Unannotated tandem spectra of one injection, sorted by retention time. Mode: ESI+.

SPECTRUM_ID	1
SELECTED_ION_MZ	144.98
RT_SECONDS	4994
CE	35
144.50 [100]

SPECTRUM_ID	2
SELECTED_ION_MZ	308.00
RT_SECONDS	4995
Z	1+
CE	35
280.89 [100];
287.21 [65];
290.98 [95]

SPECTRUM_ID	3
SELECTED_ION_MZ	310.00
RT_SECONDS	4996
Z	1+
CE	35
281.92 [100];
292.91 [25]

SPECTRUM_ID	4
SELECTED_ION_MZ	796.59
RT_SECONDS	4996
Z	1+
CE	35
334.93 [2];
336.97 [7];
338.89 [2];
498.68 [1];
599.11 [17];
616.53 [20];
617.20 [100];
760.82 [18];
775.79 [3];
776.99 [2];
777.76 [6];
778.70 [18]

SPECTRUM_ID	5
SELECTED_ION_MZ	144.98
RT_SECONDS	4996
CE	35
144.50 [100]

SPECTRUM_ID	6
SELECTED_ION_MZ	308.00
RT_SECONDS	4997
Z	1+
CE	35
214.06 [33];
279.70 [79];
289.07 [8];
289.87 [100];
303.86 [12]

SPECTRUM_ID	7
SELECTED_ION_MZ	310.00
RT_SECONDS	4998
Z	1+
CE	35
252.06 [37];
268.82 [100];
281.80 [48];
288.87 [68];
289.76 [26];
291.75 [19]

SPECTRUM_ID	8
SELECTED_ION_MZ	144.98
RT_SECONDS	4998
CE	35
144.45 [100]

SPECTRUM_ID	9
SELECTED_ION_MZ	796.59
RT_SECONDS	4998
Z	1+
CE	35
334.92 [3];
336.78 [4];
339.02 [4];
498.82 [1];
599.12 [18];
616.44 [22];
617.16 [100];
711.97 [2];
736.80 [2];
743.03 [2];
760.84 [15];
776.71 [3];
777.82 [8];
778.73 [15]

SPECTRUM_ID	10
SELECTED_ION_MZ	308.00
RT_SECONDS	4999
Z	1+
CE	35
288.09 [100];
289.85 [21]

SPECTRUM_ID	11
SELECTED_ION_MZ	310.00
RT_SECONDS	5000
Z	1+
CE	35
225.98 [100]

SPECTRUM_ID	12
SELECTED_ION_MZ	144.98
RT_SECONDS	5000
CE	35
144.51 [100]

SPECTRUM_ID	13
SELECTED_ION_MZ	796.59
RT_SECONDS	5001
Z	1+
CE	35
334.76 [3];
336.91 [5];
338.91 [4];
599.09 [18];
615.50 [2];
616.99 [100];
617.65 [2];
712.13 [3];
760.98 [13];
776.70 [2];
777.58 [6];
778.25 [9];
778.86 [10];
786.10 [1]

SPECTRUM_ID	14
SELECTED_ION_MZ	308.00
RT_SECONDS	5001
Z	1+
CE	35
266.10 [100];
266.78 [24];
279.69 [52];
280.92 [43];
290.13 [57]

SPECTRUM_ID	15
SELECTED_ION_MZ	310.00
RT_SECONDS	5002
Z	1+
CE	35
288.82 [100]

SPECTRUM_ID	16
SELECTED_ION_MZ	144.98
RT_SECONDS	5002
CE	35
144.48 [100]

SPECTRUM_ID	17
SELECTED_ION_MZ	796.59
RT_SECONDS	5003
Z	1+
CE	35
334.75 [4];
336.83 [3];
338.91 [4];
599.16 [19];
617.00 [100];
711.86 [1];
760.96 [13];
775.50 [2];
776.73 [2];
777.99 [15];
778.87 [10];
796.96 [6]

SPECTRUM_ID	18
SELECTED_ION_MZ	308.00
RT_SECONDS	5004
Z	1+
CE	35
280.73 [19];
289.76 [100]

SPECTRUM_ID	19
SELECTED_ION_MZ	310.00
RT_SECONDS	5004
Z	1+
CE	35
280.92 [70];
281.82 [88];
291.90 [100];
300.10 [45]

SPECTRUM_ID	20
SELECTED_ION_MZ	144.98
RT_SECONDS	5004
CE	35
144.41 [100]

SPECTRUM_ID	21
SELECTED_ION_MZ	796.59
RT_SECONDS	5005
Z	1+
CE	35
334.96 [5];
339.05 [6];
475.83 [2];
599.15 [21];
616.48 [24];
617.13 [100];
712.09 [3];
760.26 [2];
760.88 [17];
776.27 [2];
777.35 [5];
778.28 [17];
779.22 [4];
786.62 [2]

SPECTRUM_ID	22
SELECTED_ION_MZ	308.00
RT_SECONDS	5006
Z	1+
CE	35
266.76 [15];
279.30 [17];
287.31 [100];
291.01 [10]

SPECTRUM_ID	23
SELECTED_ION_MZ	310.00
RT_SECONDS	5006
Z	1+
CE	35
291.83 [100]

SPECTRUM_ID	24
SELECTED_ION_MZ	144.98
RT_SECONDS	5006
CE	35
144.50 [100]

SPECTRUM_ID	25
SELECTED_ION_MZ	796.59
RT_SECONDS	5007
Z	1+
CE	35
334.83 [6];
338.91 [7];
492.96 [1];
599.07 [16];
616.98 [100];
711.92 [2];
737.21 [1];
743.16 [1];
760.97 [15];
776.49 [1];
777.10 [3];
778.23 [9];
778.83 [5];
796.87 [4]

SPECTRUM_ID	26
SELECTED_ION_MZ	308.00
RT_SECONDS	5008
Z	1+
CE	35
279.70 [100];
280.77 [70]

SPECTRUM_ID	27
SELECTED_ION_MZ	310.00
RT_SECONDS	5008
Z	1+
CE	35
268.72 [23];
282.91 [100];
289.69 [49];
292.91 [40]

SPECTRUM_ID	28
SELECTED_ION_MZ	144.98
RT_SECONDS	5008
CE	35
144.48 [100];
145.48 [3]

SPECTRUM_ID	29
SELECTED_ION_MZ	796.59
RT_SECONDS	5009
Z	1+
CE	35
334.94 [6];
336.83 [1];
338.92 [5];
500.81 [1];
599.03 [15];
616.97 [100];
760.89 [10];
776.40 [1];
777.39 [5];
778.30 [12];
778.91 [8]

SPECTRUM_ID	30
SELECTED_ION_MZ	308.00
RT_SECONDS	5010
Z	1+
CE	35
279.25 [96];
287.79 [100]

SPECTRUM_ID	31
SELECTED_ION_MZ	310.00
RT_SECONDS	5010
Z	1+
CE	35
251.03 [28];
289.28 [100]

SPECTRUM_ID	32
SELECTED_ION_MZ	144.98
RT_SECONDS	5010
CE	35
144.46 [100]

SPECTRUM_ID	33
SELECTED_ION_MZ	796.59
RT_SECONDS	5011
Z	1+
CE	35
334.77 [8];
336.82 [2];
338.86 [6];
599.10 [19];
615.78 [4];
617.04 [100];
712.21 [2];
736.99 [2];
743.01 [2];
761.00 [8];
775.81 [2];
777.24 [6];
778.29 [14];
779.08 [3]

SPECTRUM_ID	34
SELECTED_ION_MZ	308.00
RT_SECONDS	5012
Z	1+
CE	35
279.77 [100];
289.73 [47];
298.85 [44]

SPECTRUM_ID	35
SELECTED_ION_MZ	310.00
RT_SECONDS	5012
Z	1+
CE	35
265.79 [9];
268.87 [11];
281.86 [51];
283.97 [38];
300.76 [100]

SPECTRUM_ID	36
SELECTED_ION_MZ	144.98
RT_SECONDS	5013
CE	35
144.42 [100];
145.46 [3]

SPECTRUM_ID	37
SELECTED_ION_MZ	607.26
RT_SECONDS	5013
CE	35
606.91 [100]

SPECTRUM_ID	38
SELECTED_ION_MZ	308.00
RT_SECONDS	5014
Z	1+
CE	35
265.73 [26];
266.80 [62];
289.94 [100]

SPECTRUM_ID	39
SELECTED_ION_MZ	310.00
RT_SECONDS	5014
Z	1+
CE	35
279.14 [100];
292.68 [15]

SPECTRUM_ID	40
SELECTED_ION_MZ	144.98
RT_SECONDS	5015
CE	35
144.47 [100]

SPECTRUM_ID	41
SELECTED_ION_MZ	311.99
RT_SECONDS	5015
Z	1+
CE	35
270.85 [100];
283.75 [64];
294.35 [62]

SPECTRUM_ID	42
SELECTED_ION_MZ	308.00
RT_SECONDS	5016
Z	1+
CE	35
266.14 [1];
266.88 [1];
279.92 [1];
280.86 [1];
289.97 [1];
290.93 [1];
307.60 [100]

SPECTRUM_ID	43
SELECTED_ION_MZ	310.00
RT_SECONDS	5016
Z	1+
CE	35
122.84 [11];
268.77 [27];
286.19 [17];
288.87 [53];
292.92 [100]

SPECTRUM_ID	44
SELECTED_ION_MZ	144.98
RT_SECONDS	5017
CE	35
120.84 [53];
125.98 [100]

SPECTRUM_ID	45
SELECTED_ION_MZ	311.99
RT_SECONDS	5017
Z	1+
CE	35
269.15 [100];
275.88 [75];
294.08 [59]

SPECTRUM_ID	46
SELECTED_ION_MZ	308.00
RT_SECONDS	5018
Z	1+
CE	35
266.73 [98];
277.26 [100];
279.86 [43];
290.89 [49]

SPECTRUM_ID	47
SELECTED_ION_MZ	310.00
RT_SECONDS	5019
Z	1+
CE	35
251.73 [17];
265.76 [100];
280.15 [72]

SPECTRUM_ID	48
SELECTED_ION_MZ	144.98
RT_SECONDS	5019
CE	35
135.16 [100]

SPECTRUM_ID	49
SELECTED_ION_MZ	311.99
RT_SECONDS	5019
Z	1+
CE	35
269.87 [85];
275.74 [49];
276.85 [33];
293.77 [100];
303.00 [69]

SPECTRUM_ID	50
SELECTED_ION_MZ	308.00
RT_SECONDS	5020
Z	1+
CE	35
266.74 [100];
279.70 [77];
286.84 [57];
290.00 [42];
290.78 [28]

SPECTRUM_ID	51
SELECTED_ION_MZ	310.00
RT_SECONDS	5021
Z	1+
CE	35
291.78 [100];
300.27 [74]

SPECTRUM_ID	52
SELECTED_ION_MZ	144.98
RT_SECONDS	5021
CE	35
142.88 [100]

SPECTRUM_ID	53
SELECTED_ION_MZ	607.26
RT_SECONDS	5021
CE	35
606.86 [100]

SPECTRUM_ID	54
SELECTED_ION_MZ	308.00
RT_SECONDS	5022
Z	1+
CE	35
264.94 [39];
290.08 [100];
290.96 [64]

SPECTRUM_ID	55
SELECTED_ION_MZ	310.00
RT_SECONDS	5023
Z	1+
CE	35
251.87 [25];
268.27 [36];
276.23 [100];
289.14 [61];
291.72 [85];
293.10 [80];
300.28 [86]

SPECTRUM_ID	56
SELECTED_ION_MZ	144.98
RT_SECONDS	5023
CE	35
144.43 [100];
145.48 [4]

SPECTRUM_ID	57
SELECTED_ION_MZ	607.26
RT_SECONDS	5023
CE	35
606.84 [100]

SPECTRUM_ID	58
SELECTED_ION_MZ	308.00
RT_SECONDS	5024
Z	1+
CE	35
122.83 [41];
272.31 [100];
280.93 [52];
287.87 [48];
289.34 [79];
298.94 [71]

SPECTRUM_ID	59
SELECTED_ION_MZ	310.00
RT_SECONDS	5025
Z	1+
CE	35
267.10 [48];
268.05 [100];
282.70 [8];
291.72 [25]

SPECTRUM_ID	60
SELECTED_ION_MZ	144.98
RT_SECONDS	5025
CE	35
144.46 [100];
145.46 [3]

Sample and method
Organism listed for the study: Solanum lycopersicum
Instrument: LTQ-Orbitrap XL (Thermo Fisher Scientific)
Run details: dev stage: stage 4 fruit; organism: Solanum lycopersicum; tissue: fruit; ecotype: Micro-Tom; cultivar: Micro-Tom
Dataset: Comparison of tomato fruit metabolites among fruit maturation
